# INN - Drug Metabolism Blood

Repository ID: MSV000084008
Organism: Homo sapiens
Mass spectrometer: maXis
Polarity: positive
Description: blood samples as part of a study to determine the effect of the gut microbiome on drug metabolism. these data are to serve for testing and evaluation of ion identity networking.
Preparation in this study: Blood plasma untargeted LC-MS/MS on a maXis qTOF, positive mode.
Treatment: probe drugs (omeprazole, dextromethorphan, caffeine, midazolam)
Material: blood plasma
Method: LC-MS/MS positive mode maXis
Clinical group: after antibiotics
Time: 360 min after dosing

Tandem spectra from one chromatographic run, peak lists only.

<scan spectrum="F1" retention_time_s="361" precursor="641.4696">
<mz>138.060 229.002 341.277 361.234 362.166 362.237 571.469 607.497 639.464 641.473</mz>
<intensity>3 3 3 52 4 10 3 4 7 100</intensity>
</scan>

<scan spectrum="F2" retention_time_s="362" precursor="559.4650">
<mz>279.228 321.277 449.378 523.450 525.462 542.458 543.472 545.476 557.443 559.471</mz>
<intensity>11 8 8 13 8 7 10 7 29 100</intensity>
</scan>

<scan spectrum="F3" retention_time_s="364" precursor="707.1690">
<mz>356.067 357.077 371.100 372.099 373.100 374.101 412.201 447.125 646.428 707.169</mz>
<intensity>6 5 6 7 7 4 4 5 4 100</intensity>
</scan>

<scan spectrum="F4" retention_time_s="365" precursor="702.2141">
<mz>223.063 297.084 299.062 355.074 356.075 359.031 371.103 372.104 429.093 663.455</mz>
<intensity>42 56 39 64 34 40 90 38 52 100</intensity>
</scan>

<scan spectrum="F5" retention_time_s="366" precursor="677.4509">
<mz>325.206 361.234 362.235 633.404 634.398 637.421 641.475 642.479 643.427 643.483</mz>
<intensity>4 48 13 5 4 6 100 49 6 8</intensity>
</scan>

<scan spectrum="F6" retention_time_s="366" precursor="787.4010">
<mz>339.250 361.228 617.493 619.491 620.494 621.459 621.504 641.471 664.453 729.351</mz>
<intensity>14 5 4 100 22 5 6 4 5 4</intensity>
</scan>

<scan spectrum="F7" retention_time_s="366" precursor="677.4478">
<mz>361.232 362.239 619.422 634.404 640.461 641.473 642.475 643.354 643.481 675.455</mz>
<intensity>55 18 3 4 3 100 35 4 6 3</intensity>
</scan>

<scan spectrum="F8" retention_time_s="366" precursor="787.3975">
<mz>218.078 339.250 604.455 619.491 620.496 621.502 642.467 664.454 744.385 785.581</mz>
<intensity>5 20 7 100 43 12 5 6 9 7</intensity>
</scan>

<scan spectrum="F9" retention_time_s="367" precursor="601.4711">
<mz>125.100 171.100 263.237 281.249 299.257 300.262 562.495 563.496 580.500 599.466</mz>
<intensity>7 8 10 22 16 12 16 11 22 100</intensity>
</scan>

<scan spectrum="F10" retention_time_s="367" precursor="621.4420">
<mz>339.250 340.253 540.003 618.482 619.491</mz>
<intensity>27 6 6 2 100</intensity>
</scan>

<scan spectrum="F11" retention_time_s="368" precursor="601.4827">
<mz>151.152 281.247 282.251 299.256 300.263 563.485 580.503 598.450 599.464 601.478</mz>
<intensity>3 21 5 8 8 3 7 6 100 83</intensity>
</scan>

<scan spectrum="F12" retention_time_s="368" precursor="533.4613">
<mz>95.089 281.295 282.278 283.281 299.306 489.492 515.457 517.464 519.484 531.445</mz>
<intensity>4 26 100 5 50 4 4 4 3 7</intensity>
</scan>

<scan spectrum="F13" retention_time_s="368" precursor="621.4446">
<mz>337.235 339.250 340.251 475.991 477.988 540.006 558.010 618.479 619.492 621.443</mz>
<intensity>2 32 5 2 2 5 2 3 100 5</intensity>
</scan>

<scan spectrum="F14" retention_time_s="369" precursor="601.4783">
<mz>125.130 149.134 263.249 281.245 299.256 300.259 580.506 598.457 599.466 601.480</mz>
<intensity>6 3 3 7 4 4 9 3 79 100</intensity>
</scan>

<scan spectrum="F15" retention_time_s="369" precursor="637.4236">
<mz>335.157 337.149 339.161 361.233 543.472 561.487 634.460 634.507 635.415 635.493</mz>
<intensity>17 26 24 100 43 19 18 14 49 32</intensity>
</scan>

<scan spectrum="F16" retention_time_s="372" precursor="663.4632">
<mz>330.165 607.463 608.462 623.463 624.469 625.471 626.484 627.478 661.537 663.460</mz>
<intensity>13 14 14 23 22 16 16 13 30 100</intensity>
</scan>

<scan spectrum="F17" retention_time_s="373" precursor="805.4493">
<mz>297.128 299.140 300.141 361.236 404.160 619.488 641.468 644.434 663.460 801.645</mz>
<intensity>15 100 20 21 15 18 34 22 16 15</intensity>
</scan>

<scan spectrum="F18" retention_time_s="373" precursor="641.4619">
<mz>256.934 339.184 341.296 361.191 361.232 362.244 562.500 582.438 619.475 639.469</mz>
<intensity>4 5 4 5 100 16 6 5 5 9</intensity>
</scan>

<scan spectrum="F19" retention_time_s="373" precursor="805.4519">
<mz>271.146 299.137 361.231 619.486 639.459 641.473 642.474 764.397 787.429 788.461</mz>
<intensity>15 100 22 15 21 24 15 15 42 22</intensity>
</scan>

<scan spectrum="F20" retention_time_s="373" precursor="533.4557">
<mz>281.291 282.278 283.282 299.310 347.288 363.800 391.370 531.373 531.411 533.457</mz>
<intensity>11 100 4 33 4 4 6 7 5 27</intensity>
</scan>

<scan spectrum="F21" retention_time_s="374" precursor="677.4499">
<mz>325.208 361.234 639.461 641.475 642.475 643.428 643.486 645.454 655.423 675.410</mz>
<intensity>9 80 8 100 46 19 14 8 8 9</intensity>
</scan>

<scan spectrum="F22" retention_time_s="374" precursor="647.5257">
<mz>193.158 297.026 339.257 367.281 593.348 644.430 644.483 645.444 645.512 647.522</mz>
<intensity>10 11 12 27 10 18 12 29 24 100</intensity>
</scan>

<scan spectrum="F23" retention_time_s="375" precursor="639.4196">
<mz>324.199 338.154 343.220 361.235 362.233 519.425 541.433 603.442 604.442 637.490</mz>
<intensity>18 18 16 100 31 13 16 80 42 18</intensity>
</scan>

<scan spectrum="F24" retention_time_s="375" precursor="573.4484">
<mz>133.099 156.103 175.151 195.121 255.229 295.229 321.236 541.457 559.480 573.450</mz>
<intensity>20 20 19 22 22 20 34 27 41 100</intensity>
</scan>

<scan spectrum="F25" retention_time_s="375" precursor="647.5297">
<mz>311.884 367.284 368.284 505.456 553.679 615.388 633.389 644.412 645.439 645.505</mz>
<intensity>41 88 75 40 44 52 44 50 100 56</intensity>
</scan>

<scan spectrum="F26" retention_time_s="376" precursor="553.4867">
<mz>141.130 489.477 490.470 517.459 518.471 535.468 536.472 550.628 551.406 551.640</mz>
<intensity>8 34 11 29 13 22 12 100 11 41</intensity>
</scan>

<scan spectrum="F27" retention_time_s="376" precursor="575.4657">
<mz>293.242 321.240 405.385 557.446 559.482 560.464 561.471 562.499 573.492 575.465</mz>
<intensity>6 6 7 6 21 8 9 6 20 100</intensity>
</scan>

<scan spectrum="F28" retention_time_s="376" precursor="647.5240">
<mz>301.123 342.261 358.044 367.281 484.301 565.330 644.428 645.444 645.517 647.527</mz>
<intensity>11 11 11 30 12 12 19 13 32 100</intensity>
</scan>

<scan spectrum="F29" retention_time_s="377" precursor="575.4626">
<mz>125.096 155.109 307.260 543.472 559.467 560.469 561.484 573.404 573.501 575.465</mz>
<intensity>5 4 5 6 8 7 9 5 16 100</intensity>
</scan>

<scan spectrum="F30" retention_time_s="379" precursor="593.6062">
<mz>203.129 279.232 281.242 299.261 309.326 310.309 327.332 577.490 591.459 593.600</mz>
<intensity>19 25 25 23 18 98 47 26 17 100</intensity>
</scan>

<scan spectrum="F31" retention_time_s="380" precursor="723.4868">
<mz>383.144 495.266 551.325 607.389 608.384 609.404 663.455 664.459 685.438 686.441</mz>
<intensity>4 4 7 7 4 3 15 8 100 29</intensity>
</scan>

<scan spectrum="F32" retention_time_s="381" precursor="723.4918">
<mz>495.264 551.323 607.390 608.386 663.455 664.455 685.438 686.440 687.439 721.364</mz>
<intensity>5 5 12 7 24 5 100 29 7 3</intensity>
</scan>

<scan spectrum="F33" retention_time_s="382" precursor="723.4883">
<mz>495.261 496.278 551.330 607.389 663.457 664.457 665.458 685.437 686.442 687.445</mz>
<intensity>5 4 7 8 12 7 4 100 41 6</intensity>
</scan>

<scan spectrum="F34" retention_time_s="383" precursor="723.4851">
<mz>383.147 495.266 551.324 607.394 663.459 664.465 665.467 685.435 686.441 687.434</mz>
<intensity>3 4 7 8 23 8 3 100 29 4</intensity>
</scan>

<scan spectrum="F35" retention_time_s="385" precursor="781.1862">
<mz>223.062 355.068 356.073 357.066 371.101 372.104 373.101 447.107 503.123 781.188</mz>
<intensity>7 6 5 7 12 11 7 4 5 100</intensity>
</scan>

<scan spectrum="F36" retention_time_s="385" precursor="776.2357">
<mz>223.065 297.085 299.063 355.072 356.069 359.030 371.102 372.104 429.096 445.121</mz>
<intensity>37 23 53 58 21 26 100 25 42 26</intensity>
</scan>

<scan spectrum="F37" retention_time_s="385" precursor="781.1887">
<mz>116.109 297.084 355.066 356.069 357.071 371.101 372.102 373.098 430.091 781.188</mz>
<intensity>5 5 10 8 6 8 7 5 4 100</intensity>
</scan>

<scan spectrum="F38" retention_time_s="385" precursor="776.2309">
<mz>223.063 281.052 285.008 299.063 355.071 359.029 371.102 372.101 429.083 445.118</mz>
<intensity>28 14 14 46 90 34 100 30 28 16</intensity>
</scan>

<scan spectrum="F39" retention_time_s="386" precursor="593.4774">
<mz>297.240 299.254 309.318 310.310 317.211 327.335 328.343 577.491 591.469 593.474</mz>
<intensity>9 10 20 100 29 23 15 13 11 51</intensity>
</scan>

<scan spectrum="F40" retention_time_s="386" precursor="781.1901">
<mz>298.086 355.066 356.071 371.100 372.110 373.107 374.100 430.080 447.120 781.188</mz>
<intensity>6 11 7 5 6 6 6 6 8 100</intensity>
</scan>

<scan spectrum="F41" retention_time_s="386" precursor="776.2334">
<mz>223.063 281.051 297.076 299.062 355.072 359.026 371.101 372.105 429.088 445.121</mz>
<intensity>24 30 25 56 77 27 100 30 40 34</intensity>
</scan>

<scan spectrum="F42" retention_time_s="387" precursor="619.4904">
<mz>321.238 339.252 343.220 415.970 477.986 540.006 558.014 616.584 617.490 619.492</mz>
<intensity>5 21 10 4 4 19 4 8 4 100</intensity>
</scan>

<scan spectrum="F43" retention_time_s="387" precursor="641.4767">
<mz>154.997 257.068 361.235 369.807 559.413 603.440 605.455 639.358 639.440 641.475</mz>
<intensity>6 6 9 6 7 6 6 6 16 100</intensity>
</scan>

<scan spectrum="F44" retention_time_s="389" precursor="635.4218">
<mz>126.949 165.020 267.056 335.163 337.166 338.170 339.153 341.159 633.523 635.420</mz>
<intensity>10 12 10 9 100 15 10 14 11 12</intensity>
</scan>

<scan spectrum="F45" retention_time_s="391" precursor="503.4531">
<mz>82.946 98.921 107.967 126.021 222.971 385.254 408.995 437.929 482.303 503.457</mz>
<intensity>15 10 11 10 9 11 9 11 10 100</intensity>
</scan>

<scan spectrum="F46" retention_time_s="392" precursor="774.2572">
<mz>285.009 297.084 300.062 355.073 359.030 371.099 372.101 429.091 445.126 603.497</mz>
<intensity>28 34 20 44 26 100 30 26 23 25</intensity>
</scan>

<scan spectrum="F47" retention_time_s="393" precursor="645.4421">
<mz>176.116 260.831 331.264 341.207 368.150 528.970 606.437 643.430 643.599 645.440</mz>
<intensity>9 8 12 16 9 9 9 11 10 100</intensity>
</scan>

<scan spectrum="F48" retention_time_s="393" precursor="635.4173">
<mz>156.980 170.998 242.087 243.039 337.163 338.172 339.158 353.270 597.432 633.493</mz>
<intensity>23 16 18 12 100 23 26 14 13 16</intensity>
</scan>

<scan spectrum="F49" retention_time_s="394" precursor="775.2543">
<mz>297.089 355.070 357.069 371.100 372.099 373.102 445.122 446.122 447.120 603.486</mz>
<intensity>22 24 13 100 39 27 54 20 13 13</intensity>
</scan>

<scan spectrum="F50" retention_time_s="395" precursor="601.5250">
<mz>164.986 221.118 300.974 320.227 321.240 322.247 323.257 598.440 599.403 599.469</mz>
<intensity>39 41 46 42 100 48 41 54 45 61</intensity>
</scan>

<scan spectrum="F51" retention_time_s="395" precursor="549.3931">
<mz>80.950 98.964 216.924 223.889 298.354 327.322 381.233 412.862 428.969 489.475</mz>
<intensity>63 89 76 63 65 63 63 70 70 100</intensity>
</scan>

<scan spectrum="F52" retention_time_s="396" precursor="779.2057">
<mz>285.007 355.060 356.075 359.025 371.094 372.099 440.951 445.116 641.471 779.211</mz>
<intensity>15 12 26 16 20 24 13 20 12 100</intensity>
</scan>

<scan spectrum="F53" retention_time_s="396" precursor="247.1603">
<mz>80.948 124.089 125.084 165.116 181.073 198.983 229.182 230.148 240.876 247.164</mz>
<intensity>8 100 9 13 5 4 4 4 5 12</intensity>
</scan>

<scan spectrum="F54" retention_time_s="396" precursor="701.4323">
<mz>167.985 198.861 250.904 371.106 563.968 574.876 645.450 663.456 699.454 701.436</mz>
<intensity>13 11 10 23 12 10 18 11 11 100</intensity>
</scan>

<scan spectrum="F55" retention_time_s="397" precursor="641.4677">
<mz>294.010 309.148 325.214 341.208 343.217 352.833 543.472 625.294 638.346 641.477</mz>
<intensity>12 12 13 12 17 13 14 15 14 100</intensity>
</scan>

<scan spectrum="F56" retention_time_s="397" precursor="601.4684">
<mz>82.954 155.942 219.084 282.887 299.256 300.263 313.163 319.247 322.244 599.458</mz>
<intensity>79 68 60 61 65 58 55 71 56 100</intensity>
</scan>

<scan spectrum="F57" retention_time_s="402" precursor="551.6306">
<mz>80.951 190.823 281.062 298.345 299.353 329.078 445.000 493.996 548.403 551.635</mz>
<intensity>6 8 8 20 7 6 8 8 6 100</intensity>
</scan>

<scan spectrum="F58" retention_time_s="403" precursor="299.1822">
<mz>80.947 81.076 129.988 177.161 184.890 251.904 277.147 277.901 282.275 299.182</mz>
<intensity>7 7 9 8 25 7 7 7 8 100</intensity>
</scan>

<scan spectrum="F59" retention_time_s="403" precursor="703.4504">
<mz>304.933 323.157 381.786 492.898 645.448 646.473 648.446 700.567 701.365 703.457</mz>
<intensity>10 10 10 11 25 10 11 10 10 100</intensity>
</scan>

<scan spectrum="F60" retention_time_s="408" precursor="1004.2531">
<mz>315.011 355.073 356.078 371.096 372.101 373.104 430.083 951.948 958.992 1004.243</mz>
<intensity>11 11 11 25 24 12 14 11 11 100</intensity>
</scan>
